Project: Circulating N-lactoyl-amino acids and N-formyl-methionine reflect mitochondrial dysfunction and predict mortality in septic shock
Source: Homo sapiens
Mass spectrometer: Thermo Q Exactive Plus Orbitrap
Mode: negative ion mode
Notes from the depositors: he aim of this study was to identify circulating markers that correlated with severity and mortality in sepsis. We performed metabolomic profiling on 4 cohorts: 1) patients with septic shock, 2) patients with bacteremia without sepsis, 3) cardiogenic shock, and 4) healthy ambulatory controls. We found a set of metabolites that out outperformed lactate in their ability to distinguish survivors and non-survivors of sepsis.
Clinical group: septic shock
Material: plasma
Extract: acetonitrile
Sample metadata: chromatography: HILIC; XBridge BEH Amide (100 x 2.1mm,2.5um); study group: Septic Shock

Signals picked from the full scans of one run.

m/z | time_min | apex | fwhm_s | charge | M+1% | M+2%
122.960 | 5.50 | 8.5e4 | 14 | - | - | -
644.800 | 5.50 | 8.2e4 | 14 | - | - | -
356.923 | 5.50 | 8.1e4 | 13 | - | - | -
314.931 | 5.50 | 7.7e4 | 12 | - | - | -
592.831 | 5.50 | 5.6e4 | 8 | - | - | -
260.065 | 5.52 | 9.3e5 | 5 | - | - | -
112.052 | 5.52 | 5.6e5 | 24 | - | - | -
257.055 | 5.52 | 5.1e5 | 5 | - | - | -
326.005 | 5.52 | 2.6e5 | 5 | - | - | -
675.902 | 5.52 | 2.2e5 | 5 | - | - | -
128.035 | 5.52 | 2.1e5 | 7 | - | - | -
253.093 | 5.52 | 2.0e5 | 6 | - | - | -
816.824 | 5.52 | 1.9e5 | 5 | - | - | -
171.006 | 5.52 | 1.5e5 | 13 | - | - | -
412.908 | 5.52 | 1.3e5 | 9 | - | - | -
116.035 | 5.52 | 1.0e5 | 29 | - | - | -
391.896 | 5.52 | 8.8e4 | 15 | - | - | -
491.860 | 5.52 | 6.9e4 | 13 | - | - | -
580.936 | 5.54 | 1.1e6 | 6 | 1 | 14 | 36
417.018 | 5.54 | 1.0e6 | 5 | - | - | -
173.053 | 5.54 | 9.8e5 | 7 | - | - | -
342.971 | 5.54 | 9.7e5 | 5 | - | - | -
408.034 | 5.54 | 8.8e5 | 5 | - | - | -
172.012 | 5.54 | 8.7e5 | 6 | - | - | -
319.041 | 5.54 | 8.1e5 | 5 | - | - | -
316.031 | 5.54 | 7.9e5 | 5 | - | - | -
271.114 | 5.54 | 7.3e5 | 10 | - | - | -
511.985 | 5.54 | 7.2e5 | 5 | - | - | -
514.995 | 5.54 | 6.8e5 | 5 | - | - | -
440.948 | 5.54 | 6.4e5 | 5 | - | - | -
577.925 | 5.54 | 5.4e5 | 7 | - | - | -
157.014 | 5.54 | 5.1e5 | 14 | - | - | -
339.961 | 5.54 | 4.9e5 | 6 | - | - | -
191.007 | 5.54 | 4.7e5 | 5 | - | - | -
170.043 | 5.54 | 4.5e5 | 6 | - | - | -
678.913 | 5.54 | 4.2e5 | 6 | - | - | -
184.535 | 5.54 | 3.6e5 | 3 | - | - | -
147.017 | 5.54 | 3.5e5 | 6 | - | - | -
277.134 | 5.54 | 3.4e5 | 10 | - | - | -
268.104 | 5.54 | 3.3e5 | 13 | - | - | -
326.940 | 5.54 | 3.2e5 | 6 | - | - | -
538.925 | 5.54 | 3.2e5 | 5 | - | - | -
92.048 | 5.54 | 3.2e5 | 5 | - | - | -
175.012 | 5.54 | 3.1e5 | 7 | - | - | -
170.033 | 5.54 | 3.0e5 | 6 | - | - | -
244.994 | 5.54 | 2.9e5 | 6 | - | - | -
424.917 | 5.54 | 2.8e5 | 5 | - | - | -
410.998 | 5.54 | 2.7e5 | 5 | - | - | -
437.938 | 5.54 | 2.6e5 | 6 | - | - | -
419.016 | 5.54 | 2.6e5 | 5 | - | - | -
612.972 | 5.54 | 2.5e5 | 5 | - | - | -
579.924 | 5.54 | 2.4e5 | 5 | - | - | -
309.070 | 5.54 | 2.3e5 | 6 | - | - | -
484.938 | 5.54 | 2.2e5 | 5 | - | - | -
718.847 | 5.54 | 2.2e5 | 5 | - | - | -
172.002 | 5.54 | 2.1e5 | 7 | - | - | -
144.007 | 5.54 | 2.1e5 | 5 | - | - | -
187.997 | 5.54 | 2.1e5 | 6 | - | - | -
274.124 | 5.54 | 2.1e5 | 9 | - | - | -
241.984 | 5.54 | 1.9e5 | 5 | - | - | -
344.969 | 5.54 | 1.9e5 | 7 | - | - | -
620.870 | 5.54 | 1.7e5 | 5 | - | - | -
472.986 | 5.54 | 1.5e5 | 5 | - | - | -
89.038 | 5.54 | 1.4e5 | 5 | - | - | -
776.890 | 5.54 | 1.4e5 | 5 | - | - | -
421.907 | 5.54 | 1.4e5 | 5 | - | - | -
323.930 | 5.54 | 1.4e5 | 6 | - | - | -
442.946 | 5.54 | 1.4e5 | 6 | - | - | -
119.045 | 5.54 | 1.4e5 | 8 | - | - | -
375.010 | 5.54 | 1.3e5 | 12 | - | - | -
582.914 | 5.54 | 1.3e5 | 5 | - | - | -
313.936 | 5.54 | 1.2e5 | 10 | - | - | -
92.055 | 5.54 | 1.2e5 | 5 | - | - | -
715.838 | 5.54 | 1.1e5 | 5 | - | - | -
680.913 | 5.54 | 1.1e5 | 5 | - | - | -
190.025 | 5.54 | 1.1e5 | 5 | - | - | -
306.060 | 5.54 | 1.1e5 | 5 | - | - | -
115.984 | 5.54 | 1.1e5 | 16 | - | - | -
341.959 | 5.54 | 1.0e5 | 5 | - | - | -
466.984 | 5.54 | 9.2e4 | 5 | - | - | -
270.130 | 5.54 | 9.1e4 | 8 | - | - | -
321.070 | 5.54 | 7.8e4 | 6 | - | - | -
335.930 | 5.55 | 7.3e5 | 12 | - | - | -
141.974 | 5.55 | 5.6e5 | 12 | - | - | -
263.095 | 5.55 | 4.7e5 | 3 | - | - | -
157.001 | 5.55 | 4.6e5 | 14 | - | - | -
169.002 | 5.55 | 4.3e5 | 6 | - | - | -
688.812 | 5.55 | 3.4e5 | 12 | - | - | -
365.136 | 5.55 | 2.9e5 | 6 | - | - | -
237.953 | 5.55 | 2.8e5 | 12 | - | - | -
604.866 | 5.55 | 2.7e5 | 13 | - | - | -
160.993 | 5.55 | 2.6e5 | 13 | - | - | -
219.038 | 5.55 | 2.5e5 | 7 | - | - | -
337.928 | 5.55 | 1.9e5 | 12 | - | - | -
347.075 | 5.55 | 1.5e5 | 5 | - | - | -
293.919 | 5.55 | 1.3e5 | 16 | - | - | -
531.883 | 5.55 | 1.1e5 | 9 | - | - | -
258.964 | 5.55 | 9.8e4 | 10 | - | - | -
522.893 | 5.55 | 9.3e4 | 6 | - | - | -
156.982 | 5.57 | 1.0e6 | 14 | - | - | -
119.017 | 5.57 | 9.8e5 | 6 | - | - | -
168.078 | 5.57 | 7.9e5 | 12 | - | - | -
228.039 | 5.57 | 7.0e5 | 5 | - | - | -
508.886 | 5.57 | 4.8e5 | 13 | - | - | -
130.062 | 5.57 | 4.2e5 | 5 | - | - | -
266.055 | 5.57 | 3.8e5 | 7 | - | - | -
256.947 | 5.57 | 3.6e5 | 15 | - | - | -
648.852 | 5.57 | 3.2e5 | 13 | - | - | -
116.978 | 5.57 | 3.2e5 | 16 | - | - | -
156.963 | 5.57 | 2.8e5 | 10 | - | - | -
329.035 | 5.57 | 2.2e5 | 5 | - | - | -
454.900 | 5.57 | 2.1e5 | 13 | - | - | -
265.044 | 5.57 | 9.0e4 | 5 | - | - | -
392.880 | 5.59 | 1.2e6 | 15 | 1 | 10 | 26
311.099 | 5.59 | 9.1e5 | 5 | - | - | -
371.119 | 5.59 | 5.7e5 | 5 | - | - | -
115.051 | 5.59 | 4.6e5 | 6 | - | - | -
469.097 | 5.59 | 4.5e5 | 5 | - | - | -
403.156 | 5.59 | 2.0e5 | 5 | - | - | -
263.017 | 5.59 | 1.8e5 | 7 | - | - | -
459.172 | 5.59 | 1.7e5 | 5 | - | - | -
267.090 | 5.59 | 1.2e5 | 13 | - | - | -
154.062 | 5.59 | 8.4e4 | 8 | - | - | -
143.108 | 5.59 | 7.7e4 | 9 | - | - | -
113.036 | 5.59 | 5.6e4 | 7 | - | - | -
201.124 | 5.61 | 9.8e5 | 6 | - | - | -
179.038 | 5.61 | 8.4e5 | 6 | - | - | -
238.093 | 5.61 | 4.3e5 | 6 | - | - | -
196.926 | 5.61 | 2.3e5 | 9 | - | - | -
205.083 | 5.61 | 2.1e5 | 5 | - | - | -
201.088 | 5.61 | 1.8e5 | 10 | - | - | -
265.075 | 5.61 | 1.5e5 | 6 | - | - | -
159.973 | 5.61 | 1.3e5 | 15 | - | - | -
394.859 | 5.61 | 1.1e5 | 9 | - | - | -
229.086 | 5.61 | 1.1e5 | 7 | - | - | -
254.891 | 5.61 | 9.1e4 | 8 | - | - | -
546.824 | 5.61 | 7.9e4 | 7 | - | - | -
102.020 | 5.61 | 6.6e4 | 9 | - | - | -
147.947 | 5.61 | 6.0e4 | 7 | - | - | -
173.093 | 5.63 | 1.1e6 | 5 | - | - | -
328.068 | 5.63 | 7.5e5 | 5 | - | - | -
252.893 | 5.63 | 4.4e5 | 9 | - | - | -
227.104 | 5.63 | 3.1e5 | 8 | - | - | -
286.060 | 5.63 | 2.8e5 | 4 | - | - | -
350.870 | 5.63 | 2.4e5 | 9 | - | - | -
218.026 | 5.63 | 2.3e5 | 5 | - | - | -
448.847 | 5.63 | 1.6e5 | 7 | - | - | -
314.005 | 5.63 | 1.4e5 | 5 | - | - | -
248.973 | 5.63 | 1.3e5 | 13 | - | - | -
116.046 | 5.63 | 1.2e5 | 5 | - | - | -
150.023 | 5.63 | 1.2e5 | 8 | - | - | -
425.130 | 5.63 | 9.2e4 | 5 | - | - | -
492.837 | 5.63 | 7.4e4 | 7 | - | - | -
197.022 | 5.63 | 7.4e4 | 5 | - | - | -
590.813 | 5.63 | 7.3e4 | 7 | - | - | -
106.041 | 5.63 | 6.9e4 | 6 | - | - | -
151.061 | 5.63 | 6.9e4 | 7 | - | - | -
156.001 | 5.63 | 5.2e4 | 6 | - | - | -
146.082 | 5.65 | 9.7e5 | 6 | - | - | -
193.035 | 5.65 | 7.5e5 | 8 | 1 | 9 | 27
327.153 | 5.65 | 6.5e5 | 5 | - | - | -
182.032 | 5.65 | 6.2e5 | 7 | - | - | -
75.009 | 5.65 | 5.8e5 | 7 | - | - | -
199.001 | 5.65 | 5.3e5 | 6 | - | - | -
212.160 | 5.65 | 4.1e5 | 5 | - | - | -
318.096 | 5.65 | 2.0e5 | 5 | - | - | -
129.019 | 5.65 | 1.9e5 | 8 | - | - | -
119.048 | 5.65 | 1.9e5 | 5 | - | - | -
203.104 | 5.65 | 1.5e5 | 6 | - | - | -
147.030 | 5.65 | 1.4e5 | 7 | - | - | -
296.883 | 5.65 | 1.3e5 | 9 | - | - | -
180.030 | 5.65 | 1.3e5 | 6 | - | - | -
95.986 | 5.65 | 1.2e5 | 8 | - | - | -
97.965 | 5.65 | 9.1e4 | 9 | - | - | -
223.138 | 5.65 | 8.6e4 | 5 | - | - | -
127.015 | 5.65 | 5.5e4 | 9 | - | - | -
304.135 | 5.67 | 1.2e6 | 5 | - | - | -
72.009 | 5.67 | 8.2e5 | 7 | - | - | -
159.066 | 5.67 | 6.7e5 | 6 | - | - | -
156.007 | 5.67 | 6.1e5 | 5 | - | - | -
218.007 | 5.67 | 5.8e5 | 5 | - | - | -
174.017 | 5.67 | 4.9e5 | 5 | - | - | -
116.960 | 5.67 | 4.9e5 | 7 | - | - | -
236.861 | 5.67 | 4.7e5 | 6 | - | - | -
120.055 | 5.67 | 2.7e5 | 5 | - | - | -
105.019 | 5.67 | 2.6e5 | 7 | - | - | -
187.072 | 5.67 | 2.1e5 | 5 | - | - | -
253.984 | 5.67 | 2.0e5 | 6 | - | - | -
334.838 | 5.67 | 1.9e5 | 6 | - | - | -
197.033 | 5.67 | 1.8e5 | 5 | - | - | -
175.025 | 5.67 | 1.2e5 | 9 | - | - | -
238.859 | 5.67 | 1.1e5 | 5 | - | - | -
163.025 | 5.67 | 1.0e5 | 6 | - | - | -
133.014 | 5.67 | 1.0e5 | 6 | - | - | -
113.061 | 5.67 | 9.1e4 | 7 | - | - | -
138.020 | 5.67 | 8.7e4 | 7 | - | - | -
72.970 | 5.67 | 8.2e4 | 7 | - | - | -
92.026 | 5.67 | 7.9e4 | 6 | - | - | -
84.009 | 5.67 | 7.5e4 | 8 | - | - | -
230.007 | 5.67 | 7.4e4 | 6 | - | - | -
